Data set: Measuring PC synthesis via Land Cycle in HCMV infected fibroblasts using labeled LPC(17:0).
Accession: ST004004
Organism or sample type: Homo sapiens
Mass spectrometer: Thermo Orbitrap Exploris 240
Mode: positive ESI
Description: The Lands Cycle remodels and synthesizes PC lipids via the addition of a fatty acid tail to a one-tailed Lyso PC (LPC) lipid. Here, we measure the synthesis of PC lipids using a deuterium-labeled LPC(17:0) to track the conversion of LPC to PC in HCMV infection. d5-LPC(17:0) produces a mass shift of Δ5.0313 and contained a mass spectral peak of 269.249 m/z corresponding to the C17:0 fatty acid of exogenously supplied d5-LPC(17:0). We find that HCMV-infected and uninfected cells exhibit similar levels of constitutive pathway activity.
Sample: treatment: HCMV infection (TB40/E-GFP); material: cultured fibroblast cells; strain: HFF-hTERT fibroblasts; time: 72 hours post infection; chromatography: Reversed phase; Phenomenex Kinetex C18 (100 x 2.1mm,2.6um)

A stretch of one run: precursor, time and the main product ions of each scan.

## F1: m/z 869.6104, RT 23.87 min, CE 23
107.9668  26, 164.9200  20, 202.0011  23, 202.0889  39, 409.3091  22, 421.1789  20, 529.6697  21, 643.7318  24, 708.5416  100, 869.6095  75

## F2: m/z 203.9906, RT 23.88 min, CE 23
79.9551  15, 134.1111  15, 203.9906  100

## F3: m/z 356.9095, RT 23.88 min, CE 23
71.9209  48, 73.0468  51, 91.0309  61, 160.8700  49, 202.0657  100, 287.0059  74, 351.8817  48

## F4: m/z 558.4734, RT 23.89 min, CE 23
70.0071  83, 116.0637  100, 121.8769  100, 419.9106  84

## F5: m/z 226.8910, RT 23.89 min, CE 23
56.9344  100, 68.0301  85, 159.1424  87, 184.9651  87

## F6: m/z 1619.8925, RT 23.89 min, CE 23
205.4317  97, 219.0400  95, 295.0078  100, 341.4543  85, 447.2376  87, 492.5184  88, 539.8471  94

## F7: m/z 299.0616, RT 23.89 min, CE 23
87.9066  100, 105.0792  95, 123.9231  91, 203.0707  93, 233.8500  98, 269.0591  96

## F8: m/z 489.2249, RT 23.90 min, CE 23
59.9175  10, 83.8706  10, 105.0058  10, 122.9637  9, 128.8656  10, 172.0965  11, 489.2249  100

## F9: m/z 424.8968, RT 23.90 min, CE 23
57.4570  79, 67.4239  74, 82.3638  75, 89.6061  82, 138.1181  76, 156.4543  72, 179.2576  85, 298.5338  100

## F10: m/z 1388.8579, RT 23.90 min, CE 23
319.1888  93, 353.8864  90, 496.9259  87, 1359.2396  100

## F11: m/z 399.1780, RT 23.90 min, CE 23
60.9032  3, 147.9994  3, 399.1776  100

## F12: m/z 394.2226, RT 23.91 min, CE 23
78.9909  100, 126.8890  78, 198.0992  83, 333.8199  77

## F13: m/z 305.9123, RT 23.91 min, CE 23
50.1040  90, 57.8216  79, 64.0248  91, 68.3811  92, 74.8915  100, 103.5853  85, 122.2173  75, 143.5196  81, 288.0714  78

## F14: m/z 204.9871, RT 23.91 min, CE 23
46.9634  8, 109.0042  9, 109.9517  9, 129.0986  7, 140.0551  8, 204.9868  100

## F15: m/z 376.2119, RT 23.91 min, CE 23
84.6702  91, 94.0350  91, 108.7957  97, 116.6516  88, 124.2234  85, 254.7624  100

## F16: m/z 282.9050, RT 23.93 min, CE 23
131.0130  83, 172.0661  85, 229.9466  100, 243.8817  93, 263.0318  83

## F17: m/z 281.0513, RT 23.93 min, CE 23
53.9739  100, 75.0076  90, 160.0671  81

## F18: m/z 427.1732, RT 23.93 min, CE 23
122.0479  25, 145.0998  32, 232.9440  23, 237.0332  22, 266.8376  22, 390.1889  30, 427.1723  100

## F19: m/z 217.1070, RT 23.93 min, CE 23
59.0470  17, 67.0333  18, 150.0965  17, 155.0697  21, 183.2357  19, 196.8735  16, 217.1061  100

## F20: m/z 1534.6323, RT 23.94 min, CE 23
251.1080  98, 253.3117  92, 263.3034  99, 464.4291  100

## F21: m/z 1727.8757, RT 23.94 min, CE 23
173.6727  91, 179.4057  96, 206.8154  97, 409.9958  84, 485.5357  91, 684.6756  100, 814.1414  92, 1066.0258  96, 1486.2883  91, 1593.4365  94

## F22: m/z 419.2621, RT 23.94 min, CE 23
52.4195  80, 61.1121  81, 62.8526  82, 76.1569  84, 78.9210  86, 84.0180  100, 87.6697  83, 111.9297  82, 127.7480  84, 333.5900  91

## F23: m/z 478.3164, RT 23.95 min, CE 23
92.1202  89, 126.9042  96, 189.0545  92, 243.9206  97, 248.0108  87, 384.2013  100

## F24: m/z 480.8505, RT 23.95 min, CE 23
63.7941  59, 64.1236  64, 82.4415  62, 88.1635  61, 99.7713  63, 124.3676  68, 127.1373  59, 207.5064  63, 274.5563  60, 350.8921  100

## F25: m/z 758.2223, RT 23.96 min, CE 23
167.0556  13, 221.0847  10, 239.0944  20, 281.0515  21, 299.0617  100, 355.0697  34, 359.0285  34, 415.0371  37, 429.0890  45, 503.1075  51

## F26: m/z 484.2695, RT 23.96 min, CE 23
59.9196  100, 85.9934  72, 109.8864  69, 246.0553  82

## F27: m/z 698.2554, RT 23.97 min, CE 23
95.9565  49, 104.0299  44, 107.9669  54, 239.0946  71, 295.1033  100, 326.2570  41, 369.1226  75, 438.2924  48, 497.1592  46, 629.1525  43

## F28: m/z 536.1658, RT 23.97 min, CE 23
59.0601  23, 84.9454  22, 100.0074  22, 202.0659  37, 202.0872  22, 245.1771  22, 281.0495  26, 299.0627  100, 415.0370  45, 503.1071  46

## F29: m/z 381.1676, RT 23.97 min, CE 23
102.0773  8, 104.0326  10, 136.9099  7, 236.8009  8, 346.1802  9, 381.1679  100

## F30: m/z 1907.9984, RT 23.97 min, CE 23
258.5569  73, 342.0940  83, 369.4930  87, 487.8668  100, 535.2006  83, 640.3536  78, 695.9849  84, 1003.4395  81, 1111.6145  80

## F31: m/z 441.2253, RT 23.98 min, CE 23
60.9536  5, 128.0318  4, 184.1191  5, 441.2243  100

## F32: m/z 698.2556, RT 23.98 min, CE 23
87.1321  89, 88.6912  78, 95.1822  97, 100.3299  76, 103.8200  83, 107.9668  90, 129.7337  100, 269.0622  86, 311.1319  76

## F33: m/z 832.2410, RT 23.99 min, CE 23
172.8768  11, 239.0946  22, 256.0771  12, 281.0504  20, 299.0622  32, 313.3914  11, 355.0696  100, 359.0302  13, 458.9490  12, 739.5405  13

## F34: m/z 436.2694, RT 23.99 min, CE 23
118.9139  76, 124.0483  82, 197.1564  100, 277.8092  85

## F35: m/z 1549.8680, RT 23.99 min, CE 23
164.1318  54, 165.4042  46, 202.0888  100, 217.7672  52, 220.1846  49, 270.8571  50, 722.7761  54, 785.0168  56, 872.2487  53, 1409.5793  52

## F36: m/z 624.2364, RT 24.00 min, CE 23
88.9781  72, 103.9197  68, 119.9521  62, 143.9545  79, 182.9421  66, 206.8300  70, 239.0939  100, 240.0166  64, 295.1046  67, 372.8758  72

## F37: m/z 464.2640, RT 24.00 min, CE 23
71.1061  90, 107.4700  93, 113.8751  96, 124.6415  95, 172.6898  99, 389.2060  93, 404.8754  100

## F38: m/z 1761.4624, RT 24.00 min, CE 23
207.6998  85, 898.8541  94, 999.3619  100, 1677.8007  87

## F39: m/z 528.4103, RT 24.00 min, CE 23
66.0334  100, 70.8949  87, 89.0388  85, 257.9207  87, 284.2882  90, 325.8731  89, 342.7917  90, 344.9472  92

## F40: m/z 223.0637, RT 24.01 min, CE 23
154.1181  12, 166.9812  12, 223.0639  100

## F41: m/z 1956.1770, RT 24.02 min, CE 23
177.9715  84, 275.5396  79, 276.9001  80, 452.3917  83, 481.3416  88, 543.3361  84, 676.0635  80, 731.5229  95, 1147.7617  98, 1235.3146  100

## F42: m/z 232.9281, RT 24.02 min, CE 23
71.9595  82, 88.9787  80, 145.0028  76, 232.9278  100

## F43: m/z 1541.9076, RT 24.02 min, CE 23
166.6548  85, 178.9202  80, 451.3544  97, 503.4936  77, 1170.2571  100, 1173.3632  90, 1200.0430  85

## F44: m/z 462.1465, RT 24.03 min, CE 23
51.0211  93, 64.9711  100, 110.9971  90, 183.8892  94, 221.2366  92, 257.7300  83, 455.9269  99

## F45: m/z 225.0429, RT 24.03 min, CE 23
75.9490  41, 202.0656  71, 225.0421  100

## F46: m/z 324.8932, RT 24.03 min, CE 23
68.9264  84, 78.9590  89, 91.0504  88, 160.8933  72, 160.9024  89, 203.0703  78, 215.0204  87, 256.9053  100, 323.3341  83

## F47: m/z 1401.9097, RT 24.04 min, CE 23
152.1420  84, 222.2687  81, 250.7906  85, 353.7097  100, 484.4495  83, 669.8073  88

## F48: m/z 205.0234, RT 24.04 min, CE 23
88.9781  15, 103.8587  8, 205.0229  100

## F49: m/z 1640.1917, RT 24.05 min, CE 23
189.5764  64, 217.1203  71, 305.5578  70, 309.2015  77, 330.2908  80, 406.2888  100, 1063.8982  94, 1254.5699  71

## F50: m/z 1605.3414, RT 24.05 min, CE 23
159.3415  100, 162.5803  86, 528.5436  90, 1177.5828  98

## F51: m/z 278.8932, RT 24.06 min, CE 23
53.3634  80, 58.0981  77, 58.5686  74, 80.9638  84, 83.4017  78, 103.6914  78, 118.7391  79, 128.7476  100, 130.2520  81, 155.6198  76

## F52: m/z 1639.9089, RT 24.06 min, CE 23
161.0872  90, 190.6820  98, 521.0383  95, 594.5767  81, 742.0971  100, 1046.3540  93

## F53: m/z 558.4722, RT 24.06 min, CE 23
74.0046  100, 136.9320  89, 171.1228  95, 223.8969  100

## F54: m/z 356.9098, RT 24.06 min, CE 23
51.0194  64, 73.0468  94, 287.0076  100, 353.4042  83

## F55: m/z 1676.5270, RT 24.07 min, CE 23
183.3714  100, 185.0223  80, 385.2810  81, 436.2677  84, 848.5526  82, 1024.8862  92

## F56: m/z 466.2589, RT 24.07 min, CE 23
88.9833  55, 174.0000  54, 179.0169  47, 202.0656  100, 229.9649  52, 393.4631  66, 439.3109  59, 449.3232  59

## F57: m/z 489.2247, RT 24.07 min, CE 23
90.9264  8, 220.2434  10, 238.1641  9, 322.2901  10, 347.8743  10, 418.9962  12, 489.2245  100

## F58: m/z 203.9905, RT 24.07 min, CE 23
60.9704  13, 178.0717  11, 203.9902  100

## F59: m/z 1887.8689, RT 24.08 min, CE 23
202.0656  100, 261.4416  61, 314.1859  58, 385.5440  54, 405.2658  60, 564.5433  55, 654.1323  60, 1717.8674  65, 1804.0924  75, 1820.3792  61

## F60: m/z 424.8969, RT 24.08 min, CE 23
60.0727  40, 62.9845  45, 129.9054  56, 130.1288  47, 202.0657  100, 207.2070  48, 219.7989  44, 317.1006  56

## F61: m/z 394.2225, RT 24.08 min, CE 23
78.9808  93, 84.0124  100, 275.1495  92, 329.6594  83

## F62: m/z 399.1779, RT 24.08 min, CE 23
145.1289  3, 202.0890  5, 298.0726  3, 340.0467  3, 342.3163  2, 399.1782  100

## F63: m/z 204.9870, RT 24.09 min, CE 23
88.9782  21, 134.0566  9, 204.9869  100

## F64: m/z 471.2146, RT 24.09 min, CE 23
82.8918  24, 84.1021  22, 86.8890  24, 149.9520  24, 187.9433  23, 471.2153  100

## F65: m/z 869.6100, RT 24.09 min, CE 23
184.9212  26, 269.0440  24, 374.0983  23, 440.2287  24, 507.2680  26, 584.0302  26, 708.5413  100, 869.6102  54

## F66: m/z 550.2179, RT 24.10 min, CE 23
82.0176  86, 83.1033  93, 110.8574  100, 166.9328  95, 192.8948  97

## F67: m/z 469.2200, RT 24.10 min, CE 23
63.0443  26, 80.9933  30, 133.0965  27, 150.8681  27, 202.1529  28, 227.9687  29, 257.3084  34, 285.0250  28, 469.2192  100

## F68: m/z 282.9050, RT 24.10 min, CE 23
200.8807  77, 275.9508  100

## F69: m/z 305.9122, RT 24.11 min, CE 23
51.5821  80, 52.6547  80, 55.5321  81, 58.3491  79, 62.9080  79, 112.6501  100, 121.4871  81, 126.3457  84, 270.8014  80, 275.6301  83

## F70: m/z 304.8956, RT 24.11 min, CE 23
61.5690  63, 62.2586  72, 71.3830  61, 84.2888  71, 88.9782  100, 117.9369  66, 126.5920  70, 130.2370  67, 199.4104  62

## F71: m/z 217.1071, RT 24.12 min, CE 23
53.0364  24, 98.1199  26, 155.0701  34, 194.8952  24, 198.8649  24, 202.0659  54, 217.1060  100

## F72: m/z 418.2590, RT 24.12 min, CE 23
96.9647  65, 114.9950  64, 119.0658  81, 134.9192  69, 177.8263  88, 282.9055  100, 312.7048  79, 350.8922  79

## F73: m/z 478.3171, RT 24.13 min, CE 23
212.2315  92, 217.1529  97, 256.1771  91, 346.0383  100

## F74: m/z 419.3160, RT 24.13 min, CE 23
52.5060  100, 55.7574  92, 59.9940  80, 101.6551  92, 160.2640  91, 273.3233  94, 350.9276  92

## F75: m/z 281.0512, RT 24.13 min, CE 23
69.8484  41, 97.3612  39, 101.0717  39, 104.7304  36, 120.8278  37, 185.4216  41, 242.5858  43, 281.0510  100

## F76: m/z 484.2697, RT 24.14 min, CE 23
56.9361  68, 63.0782  63, 84.9811  61, 134.9867  60, 185.8267  69, 221.7688  71, 243.0494  65, 329.8759  74, 367.0950  63, 484.2751  100

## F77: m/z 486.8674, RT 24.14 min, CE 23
55.7987  81, 62.5035  81, 83.6940  97, 366.0558  100, 430.7357  86

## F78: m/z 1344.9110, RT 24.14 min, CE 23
208.0618  100, 297.9865  86, 376.7045  92, 1317.3119  97

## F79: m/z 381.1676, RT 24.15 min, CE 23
61.9879  7, 70.9541  7, 75.9234  8, 123.1399  8, 232.1651  9, 237.9997  9, 247.0973  8, 381.1671  100

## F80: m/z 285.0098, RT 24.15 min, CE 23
103.9854  74, 162.8680  88, 216.9839  100

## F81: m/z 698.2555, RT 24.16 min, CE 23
80.9479  36, 194.2501  30, 221.0851  59, 239.0947  77, 295.1035  100, 369.1224  62, 434.4211  33, 493.8152  29, 507.3958  30, 592.3229  32

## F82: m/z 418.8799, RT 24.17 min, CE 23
65.4369  32, 73.2254  33, 75.6236  40, 81.3549  34, 94.4784  44, 121.7516  31, 193.3345  33, 350.8914  100

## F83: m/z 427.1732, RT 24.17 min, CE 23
64.0962  16, 65.0371  16, 78.9951  15, 427.1730  100

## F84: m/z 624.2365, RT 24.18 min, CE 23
134.9907  53, 155.1525  55, 210.8161  64, 239.0958  100, 251.7328  61, 332.3061  65, 340.7942  61

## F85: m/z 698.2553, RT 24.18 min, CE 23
112.0456  57, 125.8888  63, 134.0493  57, 157.8375  59, 181.1686  58, 202.0656  100, 331.0604  71, 362.6837  58, 587.2933  69

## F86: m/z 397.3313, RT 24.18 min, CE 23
56.0346  31, 202.0890  61, 326.1238  34, 346.9741  50, 397.3298  100

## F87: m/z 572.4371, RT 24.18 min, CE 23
68.9769  52, 163.0578  51, 202.0890  100, 220.7871  57, 247.1057  59, 382.6973  63, 401.1202  51, 441.2367  56, 497.6856  52, 523.1091  52

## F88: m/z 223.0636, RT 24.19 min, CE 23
57.9342  17, 83.0716  16, 91.1009  20, 174.9936  21, 207.0320  20, 223.0634  100

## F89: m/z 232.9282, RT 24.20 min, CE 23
51.0356  90, 74.9008  91, 214.9182  90, 232.9261  100

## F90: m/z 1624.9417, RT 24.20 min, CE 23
495.5979  96, 604.2948  92, 1091.7156  100

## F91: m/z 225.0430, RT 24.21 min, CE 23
64.0916  33, 77.9086  35, 80.0804  43, 162.8480  33, 225.0431  100

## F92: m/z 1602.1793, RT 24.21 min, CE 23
202.0658  100, 332.8109  86, 402.5967  73, 604.3200  75, 665.0015  79, 745.5171  73, 891.9153  79, 1017.2482  78, 1312.7603  87, 1503.1003  79

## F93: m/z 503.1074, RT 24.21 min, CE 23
159.1511  26, 281.0515  41, 299.0620  100, 415.0372  47, 420.8516  31, 430.3909  34

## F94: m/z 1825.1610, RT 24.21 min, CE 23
196.3529  87, 226.6722  72, 457.0295  100, 1027.9196  84, 1124.7769  77

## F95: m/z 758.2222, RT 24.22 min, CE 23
221.0844  22, 239.0955  14, 281.0511  18, 295.1038  10, 299.0620  100, 355.0698  42, 359.0284  42, 415.0357  28, 429.0887  54, 503.1074  65

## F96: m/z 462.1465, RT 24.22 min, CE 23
52.8298  100, 55.3164  94, 63.1433  96, 64.1464  98, 65.1321  100, 69.3073  94, 75.6657  97, 77.3514  97, 205.5481  91, 240.6963  98

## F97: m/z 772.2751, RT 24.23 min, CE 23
230.4157  99, 321.4482  92, 434.4319  100, 467.9634  99

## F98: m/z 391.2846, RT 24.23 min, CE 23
67.9959  91, 71.0352  83, 89.0085  93, 195.8068  100, 223.8288  89, 320.7257  94

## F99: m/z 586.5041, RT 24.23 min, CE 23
64.9775  87, 94.0756  83, 144.1020  87, 344.3692  100, 368.6838  82, 412.1574  86, 490.5108  85

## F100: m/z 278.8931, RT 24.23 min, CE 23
51.0038  93, 83.0584  97, 84.0572  100, 134.9165  99, 173.0813  100

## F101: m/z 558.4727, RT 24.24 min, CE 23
64.9563  91, 78.9791  90, 142.8599  87, 278.9085  100

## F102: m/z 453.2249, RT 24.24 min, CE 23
160.9793  27, 167.9553  33, 223.1006  32, 288.9095  36, 453.2236  100

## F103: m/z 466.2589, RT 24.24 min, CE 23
68.9564  87, 144.8820  80, 233.1710  79, 237.9512  77, 258.1102  100, 318.6805  77, 387.1937  76

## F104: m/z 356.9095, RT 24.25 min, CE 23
73.0468  79, 149.9724  59, 202.0657  96, 208.9221  52, 216.9301  47, 287.0064  100, 341.2356  50

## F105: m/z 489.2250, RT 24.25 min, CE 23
109.0886  8, 137.1478  7, 383.7581  8, 453.7126  8, 489.2249  100

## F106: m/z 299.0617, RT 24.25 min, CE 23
86.8669  99, 151.9078  100, 158.0439  97

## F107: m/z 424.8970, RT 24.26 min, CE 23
88.0183  100, 147.0387  91, 346.2316  86

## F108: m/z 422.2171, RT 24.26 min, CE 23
60.5785  87, 65.0680  86, 70.4198  100, 83.5982  75, 87.8462  84, 89.5314  79, 91.4445  78, 105.3884  83, 210.1088  77

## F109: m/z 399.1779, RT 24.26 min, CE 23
63.9998  3, 98.9925  3, 225.8873  3, 370.8818  3, 399.1777  100

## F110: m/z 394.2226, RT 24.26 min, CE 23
85.0396  84, 89.9147  100, 103.0701  89, 180.0382  90, 231.0261  93, 252.9566  93, 275.8625  91, 380.6792  100

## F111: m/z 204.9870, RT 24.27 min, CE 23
88.9780  16, 101.1198  11, 108.0847  11, 158.8824  9, 204.9870  100

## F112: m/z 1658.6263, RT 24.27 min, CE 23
238.7521  100, 507.8841  88, 627.8532  87, 662.3257  95

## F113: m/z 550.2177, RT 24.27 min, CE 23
82.0567  99, 124.9557  83, 147.9570  84, 208.8100  80, 320.3466  92, 377.0217  100, 399.6694  86, 510.8403  89, 516.2514  92, 534.5499  89

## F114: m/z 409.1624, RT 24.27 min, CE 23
62.0875  35, 80.0752  29, 86.0175  32, 334.2636  27, 409.1619  100

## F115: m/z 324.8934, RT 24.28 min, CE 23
63.9375  76, 66.0740  81, 69.0496  75, 84.9587  90, 204.9192  81, 256.2209  100, 275.0420  74

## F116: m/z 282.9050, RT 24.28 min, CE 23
200.0661  49, 202.0658  100, 214.9171  44

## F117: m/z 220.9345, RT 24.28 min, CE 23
90.9766  100, 114.9623  12, 209.9045  12

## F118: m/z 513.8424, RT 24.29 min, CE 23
56.9959  88, 102.0996  85, 128.0031  92, 180.8868  98, 484.9776  100, 498.4198  91
